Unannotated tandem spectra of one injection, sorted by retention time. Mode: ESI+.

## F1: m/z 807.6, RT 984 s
<pre>
702.7|0.05
703.7|0.18
721.6|0.05
745.6|0.28
747.8|0.07
763.6|1.00
789.6|0.45
</pre>

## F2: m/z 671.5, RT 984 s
<pre>
201.1|0.16
253.4|0.06
417.5|0.07
435.6|1.00
453.4|0.61
489.1|0.07
531.5|0.05
543.1|0.04
549.6|0.09
563.5|0.11
581.7|0.06
613.5|0.08
627.6|0.40
653.6|0.26
</pre>

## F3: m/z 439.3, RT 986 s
<pre>
229.0|1.00
233.0|0.59
271.0|0.04
333.4|0.05
421.4|0.14
</pre>

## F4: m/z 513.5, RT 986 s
<pre>
381.4|0.07
397.4|0.05
399.4|0.31
417.5|0.13
435.5|0.89
453.4|1.00
477.6|0.06
494.9|0.05
495.5|0.36
</pre>

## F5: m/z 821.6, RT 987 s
<pre>
657.7|0.05
716.8|0.06
717.7|0.29
735.7|0.04
761.5|0.16
775.6|0.05
777.6|1.00
803.6|0.07
</pre>

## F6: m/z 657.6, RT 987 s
<pre>
409.3|0.08
493.5|0.09
507.5|0.39
525.5|0.59
541.5|1.00
542.5|0.17
567.6|0.11
569.6|0.07
599.6|0.09
627.5|0.13
639.6|0.40
642.5|0.76
643.6|0.07
657.7|0.20
</pre>

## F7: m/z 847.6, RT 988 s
<pre>
525.6|0.22
543.4|0.51
569.5|0.07
611.5|0.04
629.7|0.06
683.6|0.12
741.6|0.10
743.6|0.71
759.7|0.18
785.6|0.23
787.5|0.73
803.6|1.00
829.6|0.60
</pre>

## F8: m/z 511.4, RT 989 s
<pre>
335.3|0.04
379.5|0.07
397.4|0.13
415.6|0.13
433.5|0.59
451.4|1.00
475.4|0.05
493.5|0.52
</pre>

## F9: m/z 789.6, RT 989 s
<pre>
535.6|0.04
553.6|0.04
570.6|0.04
571.7|0.05
667.6|0.12
685.7|0.08
711.5|0.05
727.6|0.41
744.8|0.14
745.7|0.46
771.6|1.00
</pre>

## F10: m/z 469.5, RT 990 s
<pre>
254.1|0.08
269.4|0.04
335.2|0.05
353.5|0.05
363.2|0.05
379.4|0.10
381.5|0.06
395.4|0.05
397.4|0.16
409.4|0.05
415.6|0.06
423.5|0.04
433.5|0.42
451.4|1.00
</pre>

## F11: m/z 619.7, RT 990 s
<pre>
399.4|0.13
407.1|0.15
415.4|0.52
423.8|0.14
433.5|0.25
451.5|0.72
469.5|1.00
487.4|0.41
561.7|0.12
573.5|0.14
583.6|0.12
589.6|0.18
601.6|0.70
604.2|0.17
</pre>

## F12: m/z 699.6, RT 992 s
<pre>
489.5|0.35
549.5|0.19
639.5|1.00
684.6|0.04
</pre>

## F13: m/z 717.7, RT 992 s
<pre>
555.6|0.05
559.6|0.04
585.7|0.05
639.6|0.08
657.5|0.41
659.6|0.11
673.8|0.04
699.6|1.00
</pre>

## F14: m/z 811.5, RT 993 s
<pre>
613.7|0.06
685.7|1.00
707.7|0.05
725.6|0.22
753.5|0.05
767.5|0.94
789.4|0.04
</pre>

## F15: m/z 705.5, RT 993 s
<pre>
379.3|0.14
397.3|0.20
415.4|0.11
433.5|0.14
451.6|0.26
469.5|0.12
573.6|0.09
615.6|0.12
633.4|0.18
643.7|0.09
644.9|0.24
645.6|1.00
669.5|0.10
687.5|0.58
</pre>

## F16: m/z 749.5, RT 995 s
<pre>
435.5|0.11
452.9|0.05
495.6|0.07
513.3|0.07
531.6|0.10
617.3|0.08
645.6|0.17
663.6|0.08
671.5|0.17
687.7|0.07
689.5|1.00
705.6|0.40
713.6|0.07
731.6|0.37
</pre>

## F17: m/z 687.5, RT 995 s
<pre>
219.1|0.19
317.3|0.11
335.5|0.13
433.5|0.63
451.4|0.72
469.5|0.47
627.7|0.17
639.7|0.13
643.5|0.54
651.6|0.11
654.6|0.15
657.6|0.17
669.6|1.00
672.5|0.39
</pre>

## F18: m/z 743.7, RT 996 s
<pre>
507.4|0.05
525.5|0.81
639.6|0.28
657.5|0.09
665.4|0.04
681.7|0.09
683.6|0.31
699.6|1.00
725.6|0.19
</pre>

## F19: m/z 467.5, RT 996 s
<pre>
293.3|0.04
311.3|0.05
333.4|0.05
359.4|0.04
377.3|0.07
395.4|0.11
409.3|0.08
413.4|0.04
431.5|0.26
437.3|0.05
449.5|1.00
</pre>

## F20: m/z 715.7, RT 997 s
<pre>
525.4|0.06
533.6|0.06
551.5|0.09
655.7|0.25
657.4|0.27
658.6|0.07
671.5|0.27
672.6|0.08
685.5|0.62
686.6|0.17
697.5|0.63
698.6|0.09
700.5|1.00
701.7|0.28
</pre>

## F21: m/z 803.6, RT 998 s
<pre>
567.5|0.40
585.6|1.00
699.6|0.11
741.7|0.48
759.6|0.79
785.5|0.97
</pre>

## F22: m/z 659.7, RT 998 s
<pre>
449.4|0.06
509.5|0.23
526.4|0.06
527.5|0.16
542.8|0.12
543.4|0.59
544.5|0.22
599.7|0.06
600.7|0.16
623.5|0.09
641.6|1.00
642.7|0.24
644.5|0.21
659.7|0.90
</pre>

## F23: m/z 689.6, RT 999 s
<pre>
201.1|0.06
218.9|0.09
253.3|0.05
271.3|0.05
381.5|0.11
399.4|0.12
417.5|0.15
435.5|0.61
453.4|0.63
471.3|0.23
627.7|0.04
645.6|0.08
653.6|0.08
671.5|1.00
</pre>

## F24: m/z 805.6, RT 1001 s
<pre>
569.6|0.09
586.6|0.09
587.6|0.11
700.7|0.06
701.6|0.12
743.6|0.68
745.7|0.05
760.9|0.22
761.6|0.95
786.7|0.14
787.6|1.00
</pre>

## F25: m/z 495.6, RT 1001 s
<pre>
200.9|0.05
215.2|0.05
253.4|0.10
309.2|0.05
321.4|0.04
333.2|0.07
337.5|0.04
363.3|0.09
375.4|0.04
381.4|0.06
417.5|0.36
435.5|1.00
437.4|0.07
477.5|0.17
</pre>

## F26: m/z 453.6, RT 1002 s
<pre>
145.0|0.04
169.1|0.05
253.3|0.14
271.3|0.14
319.3|0.05
337.4|0.05
347.4|0.05
365.3|0.13
381.4|0.07
383.4|0.05
399.5|0.06
417.4|0.24
425.5|0.05
435.4|1.00
</pre>

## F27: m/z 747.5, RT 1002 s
<pre>
415.4|0.07
433.5|0.13
451.6|0.08
493.5|0.06
529.5|0.07
669.6|0.05
686.9|0.27
687.6|1.00
702.7|0.12
703.6|0.12
728.6|0.07
729.7|0.12
</pre>

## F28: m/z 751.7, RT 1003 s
<pre>
655.6|0.04
673.6|0.17
690.9|0.05
691.6|0.48
733.6|1.00
</pre>

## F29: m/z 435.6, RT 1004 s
<pre>
145.0|0.17
159.1|0.12
169.0|0.11
201.1|0.15
253.3|0.31
319.4|0.22
337.4|0.13
345.4|0.13
347.5|0.20
361.4|0.11
363.4|0.20
365.5|0.17
399.6|0.22
417.4|1.00
</pre>

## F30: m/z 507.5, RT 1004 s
<pre>
185.1|0.08
203.1|0.16
327.5|0.05
345.3|0.35
417.3|0.11
425.4|0.06
439.4|0.31
440.4|0.07
447.5|0.07
471.6|0.13
489.4|0.65
492.3|0.06
496.5|0.06
507.4|1.00
</pre>

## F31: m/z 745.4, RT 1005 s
<pre>
509.5|0.12
526.5|0.08
527.6|0.19
611.6|0.06
623.5|0.05
641.6|0.16
659.6|0.05
667.6|0.06
683.6|0.22
685.6|0.27
700.7|0.13
701.6|0.84
709.5|0.06
727.5|1.00
</pre>

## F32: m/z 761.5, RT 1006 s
<pre>
543.7|0.04
701.6|0.17
703.6|1.00
717.6|0.18
743.6|0.10
</pre>

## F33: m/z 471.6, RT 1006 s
<pre>
253.4|0.13
271.3|0.14
289.2|0.19
355.5|0.09
363.3|0.06
365.3|0.09
381.5|0.12
383.5|0.07
397.4|0.10
399.3|0.17
417.4|0.08
425.6|0.06
435.6|0.37
453.4|1.00
</pre>

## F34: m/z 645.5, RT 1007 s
<pre>
381.4|0.10
399.4|0.07
417.5|0.42
435.4|0.98
453.5|0.40
477.6|0.09
495.5|0.52
513.5|0.35
520.6|0.17
531.5|0.90
567.4|0.32
585.5|1.00
586.5|0.18
627.6|0.28
</pre>

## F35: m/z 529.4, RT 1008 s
<pre>
187.1|0.13
284.1|0.58
309.6|0.13
349.4|0.08
361.5|0.16
397.5|0.25
415.6|0.41
433.5|0.29
451.4|0.63
469.5|1.00
470.6|0.12
493.5|0.24
499.6|0.11
511.6|0.95
</pre>

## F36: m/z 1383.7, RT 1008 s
<pre>
679.3|0.09
700.7|0.10
701.6|0.62
702.7|0.55
703.7|1.00
704.7|0.73
707.0|0.06
768.6|0.09
815.0|0.14
1255.7|0.06
1304.5|0.06
1306.8|0.05
1311.1|0.05
1339.5|0.07
</pre>

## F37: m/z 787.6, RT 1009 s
<pre>
509.6|0.07
569.6|0.26
683.6|0.15
727.6|0.06
743.6|1.00
</pre>

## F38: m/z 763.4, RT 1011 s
<pre>
703.6|1.00
704.9|0.05
705.6|0.33
717.4|0.11
719.8|0.16
745.7|0.11
</pre>

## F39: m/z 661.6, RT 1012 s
<pre>
395.3|0.21
397.4|0.18
415.4|0.20
433.5|0.85
451.4|1.00
469.5|0.43
493.6|0.29
511.4|0.53
529.4|0.61
547.3|0.23
565.5|0.19
583.5|0.47
601.5|0.84
643.6|0.68
</pre>

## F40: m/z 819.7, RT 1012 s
<pre>
583.6|0.08
601.5|0.05
697.7|0.06
701.6|0.17
703.7|0.45
715.6|0.16
733.6|0.06
741.6|0.07
745.5|0.06
757.7|0.29
759.5|0.20
775.6|0.60
783.4|0.06
801.5|1.00
</pre>

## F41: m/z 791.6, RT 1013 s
<pre>
573.7|0.07
669.6|0.17
687.7|0.13
705.7|0.05
713.7|0.05
729.7|0.38
731.6|0.07
747.5|0.94
773.6|1.00
</pre>

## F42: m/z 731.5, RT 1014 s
<pre>
399.4|0.08
417.5|0.10
435.4|0.26
453.5|0.44
495.4|0.05
513.5|0.10
627.7|0.11
653.6|0.24
669.7|0.09
671.5|1.00
686.8|0.05
687.6|0.17
713.5|0.26
</pre>

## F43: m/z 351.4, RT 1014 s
<pre>
235.1|0.27
253.3|0.14
281.2|0.47
315.3|0.07
333.4|1.00
</pre>

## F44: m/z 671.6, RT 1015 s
<pre>
253.2|0.05
363.4|0.05
365.3|0.07
377.6|0.05
417.5|0.10
435.6|0.83
453.5|1.00
507.8|0.05
508.8|0.05
513.5|0.04
567.7|0.06
611.4|0.08
627.7|0.32
653.6|0.26
</pre>

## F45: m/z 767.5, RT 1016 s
<pre>
641.6|0.10
681.6|1.00
723.5|0.29
</pre>

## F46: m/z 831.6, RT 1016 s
<pre>
449.5|0.10
509.6|0.11
683.6|0.15
701.6|0.06
725.6|0.12
727.6|0.07
743.6|0.26
745.8|0.14
753.6|0.14
769.6|0.32
771.7|0.47
787.6|0.59
795.6|0.09
813.7|1.00
</pre>

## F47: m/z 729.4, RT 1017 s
<pre>
397.5|0.07
415.5|0.10
433.4|0.35
451.5|0.39
493.6|0.10
511.6|0.43
625.6|0.21
651.5|0.39
667.5|0.18
669.7|1.00
684.8|0.14
685.5|0.78
693.6|0.12
711.6|0.40
</pre>

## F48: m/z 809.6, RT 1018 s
<pre>
583.6|0.16
591.5|0.06
625.6|0.08
641.6|0.55
663.6|0.04
665.5|0.05
683.5|0.62
723.5|1.00
765.4|0.15
</pre>

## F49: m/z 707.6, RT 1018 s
<pre>
363.5|0.17
416.4|0.37
417.4|0.26
434.7|0.19
435.5|0.39
451.6|0.19
453.7|0.43
470.7|0.19
471.4|0.44
635.4|0.31
645.4|0.16
647.6|0.23
663.9|0.32
689.6|1.00
</pre>

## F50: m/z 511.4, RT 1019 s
<pre>
379.3|0.05
397.4|0.08
415.5|0.07
433.4|0.38
451.4|1.00
493.4|0.28
</pre>

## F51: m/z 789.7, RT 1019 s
<pre>
553.6|0.05
570.6|0.10
571.7|0.08
667.6|0.10
684.7|0.06
685.7|0.13
727.7|0.38
744.8|0.33
745.7|1.00
771.5|0.50
</pre>

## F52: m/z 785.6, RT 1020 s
<pre>
489.5|0.31
549.6|0.67
567.6|0.10
681.6|0.12
725.6|0.12
741.6|1.00
</pre>

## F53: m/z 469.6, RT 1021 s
<pre>
353.5|0.05
379.4|0.11
381.4|0.04
397.4|0.14
415.4|0.06
433.5|0.32
451.4|1.00
</pre>

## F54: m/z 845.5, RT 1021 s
<pre>
347.3|0.17
365.2|0.07
649.5|0.45
683.7|0.07
709.6|0.19
785.6|1.00
786.6|0.05
801.7|0.10
827.7|0.08
</pre>

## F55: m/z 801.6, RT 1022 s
<pre>
679.5|0.06
697.6|0.14
715.6|0.06
739.6|0.19
741.6|0.05
757.6|0.19
783.6|1.00
</pre>

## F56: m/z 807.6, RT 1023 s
<pre>
581.5|0.09
589.5|0.14
639.5|0.13
681.6|0.26
685.7|0.10
703.6|0.15
721.7|1.00
743.7|0.07
745.5|0.59
747.1|0.07
763.6|0.94
787.7|0.19
789.0|0.23
789.8|0.90
</pre>

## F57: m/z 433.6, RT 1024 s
<pre>
279.3|0.09
291.4|0.09
317.3|0.16
331.3|0.09
335.5|0.16
345.4|0.10
359.4|0.12
361.4|0.13
363.3|0.16
377.4|0.12
387.4|0.11
397.5|0.14
405.5|0.12
415.4|1.00
</pre>

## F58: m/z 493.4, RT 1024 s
<pre>
255.2|0.10
265.4|0.05
317.5|0.07
379.4|0.09
397.6|0.04
415.4|0.28
433.5|1.00
475.4|0.28
</pre>

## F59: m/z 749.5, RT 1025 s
<pre>
381.5|0.12
399.5|0.15
417.5|0.35
435.4|0.63
453.5|0.48
617.6|0.20
653.5|0.57
670.7|0.11
671.5|1.00
688.8|0.41
689.5|0.72
705.7|0.21
730.8|0.13
731.7|0.42
</pre>

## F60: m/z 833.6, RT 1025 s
<pre>
433.4|0.06
451.4|0.07
729.6|0.10
737.8|0.05
745.7|0.07
771.7|0.09
773.6|1.00
787.7|0.05
788.5|0.06
789.6|0.33
797.6|0.06
815.6|0.55
833.8|0.04
</pre>

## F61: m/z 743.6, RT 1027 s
<pre>
525.4|0.95
639.6|0.11
657.6|0.05
681.8|0.05
683.6|0.16
699.6|1.00
725.5|0.11
</pre>

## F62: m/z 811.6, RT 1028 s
<pre>
585.5|0.07
626.8|0.06
627.6|0.17
635.5|0.09
643.6|0.33
667.6|0.09
683.7|0.06
685.5|1.00
707.5|0.06
723.0|0.07
725.5|0.39
767.5|0.24
788.9|0.09
789.6|0.05
</pre>

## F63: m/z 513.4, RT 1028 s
<pre>
337.3|0.04
363.5|0.05
367.3|0.04
379.5|0.05
381.3|0.16
399.4|0.24
417.5|0.16
435.4|0.95
451.3|0.05
453.5|1.00
454.7|0.04
495.4|0.58
</pre>

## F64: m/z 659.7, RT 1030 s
<pre>
491.6|0.09
493.5|0.04
509.6|0.19
510.5|0.05
527.5|0.23
528.5|0.06
543.4|1.00
544.5|0.28
599.5|0.04
600.7|0.05
623.6|0.09
641.6|1.00
642.6|0.12
659.6|0.52
</pre>

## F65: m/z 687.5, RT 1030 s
<pre>
349.6|0.11
379.4|0.13
381.4|0.15
397.5|0.14
415.4|0.28
433.4|0.74
435.6|0.15
451.5|1.00
469.6|0.63
627.7|0.12
641.6|0.11
643.5|0.84
651.4|0.11
669.6|0.60
</pre>

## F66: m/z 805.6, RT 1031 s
<pre>
569.5|0.05
587.6|0.06
701.6|0.05
725.7|0.06
743.6|0.74
761.5|0.91
769.7|0.06
787.6|1.00
</pre>

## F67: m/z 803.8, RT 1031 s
<pre>
567.5|0.12
585.5|0.35
699.6|0.17
717.7|0.05
741.7|0.18
743.4|0.11
759.6|1.00
785.5|0.47
</pre>

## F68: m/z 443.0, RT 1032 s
<pre>
197.0|0.09
287.4|0.09
339.7|0.12
346.3|0.10
368.0|0.18
369.0|1.00
370.0|0.38
374.8|0.17
387.0|0.32
406.7|0.17
412.9|0.09
419.3|0.09
424.6|0.31
434.2|0.16
</pre>

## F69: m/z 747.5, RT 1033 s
<pre>
415.6|0.05
433.5|0.11
451.5|0.12
493.4|0.06
510.5|0.05
511.5|0.12
529.6|0.05
642.7|0.12
669.6|0.06
686.8|0.06
687.6|0.30
702.6|1.00
703.6|0.31
729.6|0.08
</pre>

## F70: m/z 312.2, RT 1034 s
<pre>
182.2|0.59
188.1|0.38
226.2|0.34
227.4|0.30
238.3|0.23
256.4|0.27
276.1|0.27
283.3|0.32
284.1|0.61
291.7|1.00
294.2|0.51
297.3|0.77
298.5|0.42
312.3|0.63
</pre>

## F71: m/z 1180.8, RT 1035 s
<pre>
683.5|0.15
743.6|0.47
776.7|0.12
787.6|1.00
788.7|0.42
789.7|0.23
797.0|0.08
798.0|0.14
798.7|0.41
805.6|0.33
806.7|0.33
807.6|0.19
808.8|0.08
809.6|0.54
</pre>

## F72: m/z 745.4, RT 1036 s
<pre>
509.5|0.07
526.6|0.05
641.6|0.14
683.8|0.05
684.6|0.21
685.6|0.10
700.5|0.06
701.6|1.00
709.5|0.06
727.6|0.07
</pre>

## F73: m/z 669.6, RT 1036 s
<pre>
415.5|0.10
433.4|0.42
451.4|0.27
625.6|1.00
651.6|0.09
</pre>

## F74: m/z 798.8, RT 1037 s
<pre>
569.5|0.06
583.6|0.12
591.6|0.07
625.7|0.07
641.6|0.26
683.6|0.24
723.6|0.08
743.6|1.00
744.6|0.08
765.4|0.16
776.7|0.24
787.7|0.76
788.6|0.11
789.7|0.04
</pre>

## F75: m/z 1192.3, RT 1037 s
<pre>
625.6|0.21
683.7|0.22
743.6|0.41
758.3|0.19
787.6|0.86
788.5|0.22
789.7|0.24
809.7|1.00
811.6|0.14
829.2|0.16
831.6|0.11
873.7|0.11
1118.9|0.12
1169.6|0.55
</pre>

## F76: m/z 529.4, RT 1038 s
<pre>
379.4|0.04
397.4|0.09
415.4|0.09
429.4|0.06
433.5|0.27
451.4|0.43
469.5|0.16
493.5|0.14
511.5|1.00
</pre>

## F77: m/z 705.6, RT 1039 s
<pre>
379.4|0.16
393.3|0.09
395.4|0.17
415.5|0.08
433.6|0.23
435.4|0.13
451.5|0.39
469.5|0.31
487.5|0.18
613.5|0.13
645.7|0.20
661.6|0.13
669.6|0.10
687.6|1.00
</pre>

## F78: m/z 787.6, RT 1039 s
<pre>
509.5|0.08
569.6|0.64
623.7|0.05
683.7|0.53
701.7|0.07
727.6|0.20
743.6|1.00
</pre>

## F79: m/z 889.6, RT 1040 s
<pre>
552.5|0.06
567.5|0.48
585.5|0.90
741.6|0.07
783.7|0.24
785.6|0.06
801.6|0.27
803.8|0.04
827.6|0.58
829.6|0.06
845.7|0.64
853.6|0.04
871.6|1.00
</pre>

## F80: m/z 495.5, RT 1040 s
<pre>
267.2|0.05
311.4|0.05
319.3|0.05
337.4|0.05
361.4|0.05
363.4|0.06
381.3|0.11
399.4|0.04
417.5|0.40
435.5|1.00
477.6|0.18
</pre>

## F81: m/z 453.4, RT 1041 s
<pre>
239.3|0.05
247.2|0.10
319.3|0.05
339.3|0.05
349.3|0.05
351.5|0.08
365.5|0.06
379.5|0.06
381.4|0.09
383.4|0.06
407.5|0.10
417.5|0.16
425.6|0.10
435.4|1.00
</pre>

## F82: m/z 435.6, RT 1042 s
<pre>
239.2|0.11
247.2|0.07
311.3|0.08
319.4|0.09
333.4|0.11
347.3|0.09
361.3|0.09
363.3|0.12
365.4|0.13
379.5|0.12
389.4|0.08
399.5|0.14
407.4|0.15
417.5|1.00
</pre>

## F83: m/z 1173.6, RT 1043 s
<pre>
745.7|0.05
787.6|0.10
788.8|0.16
789.7|1.00
790.6|0.21
791.6|0.07
</pre>

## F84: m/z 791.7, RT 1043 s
<pre>
555.6|0.05
686.8|0.07
687.6|0.29
731.7|0.12
746.9|0.09
747.7|1.00
</pre>

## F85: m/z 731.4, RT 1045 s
<pre>
381.5|0.18
417.4|0.19
435.5|0.40
453.4|0.22
495.6|0.29
617.6|0.11
653.7|0.22
670.6|0.22
671.6|1.00
672.6|0.23
686.6|0.77
687.6|0.67
712.6|0.31
713.6|0.32
</pre>

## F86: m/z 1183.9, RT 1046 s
<pre>
683.6|0.18
685.6|0.24
745.6|0.66
746.7|0.22
787.5|0.56
788.6|0.18
789.7|1.00
790.6|0.40
799.8|0.72
800.8|0.61
809.5|0.39
810.5|0.21
811.6|0.60
1160.8|0.20
</pre>

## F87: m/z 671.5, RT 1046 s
<pre>
219.1|0.09
407.5|0.06
417.6|0.20
435.4|1.00
451.5|0.04
453.4|0.64
585.5|0.04
627.5|0.81
653.4|0.21
</pre>

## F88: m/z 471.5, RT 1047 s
<pre>
235.6|0.08
281.1|0.64
299.3|0.97
367.3|0.76
377.3|0.08
381.1|0.24
385.2|0.55
393.3|0.13
395.5|0.13
399.4|0.19
400.4|0.08
435.4|0.43
453.4|1.00
462.5|0.10
</pre>

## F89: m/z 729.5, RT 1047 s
<pre>
415.5|0.13
433.4|0.29
451.5|0.33
475.3|0.09
493.5|0.20
511.5|0.22
607.5|0.12
625.7|0.20
651.5|0.32
667.5|0.11
669.5|1.00
684.7|0.11
685.7|0.96
711.5|0.92
</pre>

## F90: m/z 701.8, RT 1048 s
<pre>
543.5|0.09
641.6|1.00
642.6|0.15
683.6|0.21
</pre>

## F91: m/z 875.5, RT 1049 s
<pre>
553.6|0.06
571.6|0.05
639.6|0.05
727.5|0.15
745.8|0.13
771.6|0.16
787.7|0.69
789.7|0.06
831.6|1.00
857.7|0.08
</pre>

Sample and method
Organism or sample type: Actaea racemosa
Instrument: LTQ XL
Run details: material: seed extract
Study: Analysis of botanicals and botanical supplements by LC-MS/MS-based molecular networking: approaches for annotating plant metabolites and authentication
Accession: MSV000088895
